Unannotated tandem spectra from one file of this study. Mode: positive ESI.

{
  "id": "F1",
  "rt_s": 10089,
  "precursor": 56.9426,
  "Mz": [55.9350,56.0498,56.9423,56.9654],
  "h": [999,12,262,122]
}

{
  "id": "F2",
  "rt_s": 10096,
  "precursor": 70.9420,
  "Mz": [44.0632,44.0938,53.9403,70.9427],
  "h": [504,18,999,924]
}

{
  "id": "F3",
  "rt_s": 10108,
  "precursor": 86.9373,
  "Mz": [42.0420,42.9667,44.9968,53.9407,55.9339,56.0485,56.9643,57.0565,58.0663,59.9928,69.9336,69.9658,70.0719,70.9414,70.9655],
  "h": [58,45,30,140,71,54,56,155,84,16,999,19,14,376,16]
}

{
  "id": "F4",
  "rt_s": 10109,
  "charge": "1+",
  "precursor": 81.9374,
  "Mz": [41.0395,53.9395,65.0387,65.0643],
  "h": [254,999,988,61]
}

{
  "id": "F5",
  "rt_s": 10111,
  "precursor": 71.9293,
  "Mz": [42.0339,42.2339,42.3109,44.0493,44.9922,55.0550,55.9352,56.0501,56.2857,57.0574,57.1820,57.2762,58.0643,71.9299],
  "h": [424,16,63,447,106,211,370,241,42,999,24,23,71,980]
}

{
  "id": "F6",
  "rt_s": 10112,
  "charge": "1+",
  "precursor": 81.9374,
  "Mz": [41.0400,54.0080,54.0343,54.0642,67.0421,79.9399],
  "h": [269,178,999,28,788,415]
}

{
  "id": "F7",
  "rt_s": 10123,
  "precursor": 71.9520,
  "Mz": [42.0339,44.0497,55.0543,55.0803,55.9337,55.9569,56.0499,57.0574,57.3376,70.0639,71.9515],
  "h": [546,205,305,8,231,326,79,796,15,140,999]
}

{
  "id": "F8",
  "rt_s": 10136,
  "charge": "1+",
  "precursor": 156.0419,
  "Mz": [42.0335,51.9403,51.9652,52.9404,54.9938,68.9362,70.9566,72.9361,114.9477,120.9509,123.8882,138.9477],
  "h": [616,497,24,205,94,919,999,400,358,652,282,728]
}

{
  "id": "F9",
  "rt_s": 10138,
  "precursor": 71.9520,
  "Mz": [40.2199,40.2309,41.7852,42.0336,43.9528,44.0494,55.0555,55.9344,55.9552,57.0578,71.9525],
  "h": [27,33,27,290,143,191,139,902,192,822,999]
}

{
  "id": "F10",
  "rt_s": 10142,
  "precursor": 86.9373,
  "Mz": [42.9659,44.0141,44.0365,53.9397,55.9351,58.9403,69.9336,69.9613,70.9412],
  "h": [297,447,27,422,193,99,999,17,844]
}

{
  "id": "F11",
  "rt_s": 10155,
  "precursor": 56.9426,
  "Mz": [55.9347,56.0553,56.9420,56.9649],
  "h": [999,10,246,138]
}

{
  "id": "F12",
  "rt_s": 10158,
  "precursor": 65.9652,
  "Mz": [56.9651,65.9649],
  "h": [133,999]
}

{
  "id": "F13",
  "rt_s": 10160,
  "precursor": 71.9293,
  "Mz": [40.0524,42.0338,44.0496,53.0363,55.0545,55.9343,56.0489,57.0577,57.1971,71.9293],
  "h": [10,999,270,139,84,281,362,874,30,483]
}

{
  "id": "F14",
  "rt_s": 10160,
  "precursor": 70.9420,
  "Mz": [42.0341,42.0580,42.9555,53.9392,70.9429],
  "h": [459,28,68,999,916]
}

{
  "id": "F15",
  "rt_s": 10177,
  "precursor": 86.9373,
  "Mz": [40.9701,44.0149,53.9400,55.9344,57.0554,57.9336,58.0647,69.0708,69.9345,70.9418,71.0718],
  "h": [202,101,335,125,109,77,426,71,982,999,369]
}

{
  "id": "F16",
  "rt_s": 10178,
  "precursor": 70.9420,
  "Mz": [42.0339,43.0172,53.9394,55.9340,70.9424],
  "h": [181,42,999,102,212]
}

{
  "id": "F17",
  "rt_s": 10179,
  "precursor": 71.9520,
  "Mz": [40.1217,42.0335,44.0500,55.0541,55.9345,56.0501,57.0574,70.0663,71.9513],
  "h": [30,66,530,224,315,127,999,167,565]
}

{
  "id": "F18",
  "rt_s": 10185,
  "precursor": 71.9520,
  "Mz": [40.1141,40.1695,40.5515,42.0345,42.0644,43.0532,44.0502,55.0535,55.9344,55.9573,56.0488,56.0788,56.9648,57.0582,57.0907,57.3500,70.0661,71.9515],
  "h": [44,14,53,808,20,63,999,115,576,66,562,15,80,593,10,21,196,579]
}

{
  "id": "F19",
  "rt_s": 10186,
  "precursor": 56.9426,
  "Mz": [42.0352,56.9421],
  "h": [31,999]
}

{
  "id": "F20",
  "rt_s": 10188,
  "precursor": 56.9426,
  "Mz": [41.0250,42.0346,56.9420],
  "h": [26,43,999]
}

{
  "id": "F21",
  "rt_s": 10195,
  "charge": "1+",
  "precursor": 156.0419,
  "Mz": [67.9349,72.9359,81.9384,83.0607,83.9277,93.9726,96.9367,98.9760,114.9416,138.9515],
  "h": [614,95,999,657,977,526,700,140,436,135]
}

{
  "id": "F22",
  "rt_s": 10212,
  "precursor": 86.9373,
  "Mz": [40.9688,42.9666,55.9337,69.9338,70.9423,71.0734],
  "h": [19,84,110,999,123,214]
}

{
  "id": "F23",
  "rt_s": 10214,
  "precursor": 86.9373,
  "Mz": [42.9664,43.0553,44.0506,57.9415,69.9336,70.0279,70.9275,70.9417,70.9758],
  "h": [151,162,238,84,999,61,178,630,12]
}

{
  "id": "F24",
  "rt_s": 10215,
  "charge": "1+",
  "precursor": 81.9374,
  "Mz": [55.0404,55.9345,79.9392],
  "h": [65,999,270]
}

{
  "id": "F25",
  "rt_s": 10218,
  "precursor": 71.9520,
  "Mz": [40.0914,42.0345,44.0487,44.2714,55.0546,55.5315,55.9353,55.9561,56.0487,57.0574,57.3288,57.4842,71.9520],
  "h": [54,238,232,11,320,80,264,135,198,542,36,48,999]
}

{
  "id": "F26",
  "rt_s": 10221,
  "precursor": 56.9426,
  "Mz": [55.9347,56.9423,56.9644],
  "h": [999,392,150]
}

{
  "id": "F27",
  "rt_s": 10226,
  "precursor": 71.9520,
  "Mz": [42.0346,44.0495,44.0749,53.0392,53.0690,55.0544,55.9347,55.9577,56.0490,57.0570,70.0639,71.9517],
  "h": [697,665,22,164,9,396,444,264,250,899,137,999]
}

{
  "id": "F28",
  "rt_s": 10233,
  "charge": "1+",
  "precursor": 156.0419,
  "Mz": [51.9378,55.9343,67.9315,68.9965,81.9373,82.0652,85.9445,86.9366,109.8493,110.9637,112.9923,114.1253,127.0997],
  "h": [447,727,124,567,999,983,478,711,112,199,464,151,624]
}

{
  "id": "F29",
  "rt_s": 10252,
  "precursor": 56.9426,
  "Mz": [55.9348,56.9426,56.9643],
  "h": [999,368,131]
}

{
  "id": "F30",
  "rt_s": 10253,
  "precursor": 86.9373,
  "Mz": [40.9689,41.0389,43.0175,44.0502,46.9950,55.9342,56.9406,56.9642,57.9357,58.9601,69.9337,70.9420,70.9736,71.0888],
  "h": [57,142,49,244,235,75,123,183,57,34,999,948,19,76]
}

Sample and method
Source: Homo sapiens
MS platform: 6545 Q-TOF LC/MS
Dose: 40 uL injection
Study: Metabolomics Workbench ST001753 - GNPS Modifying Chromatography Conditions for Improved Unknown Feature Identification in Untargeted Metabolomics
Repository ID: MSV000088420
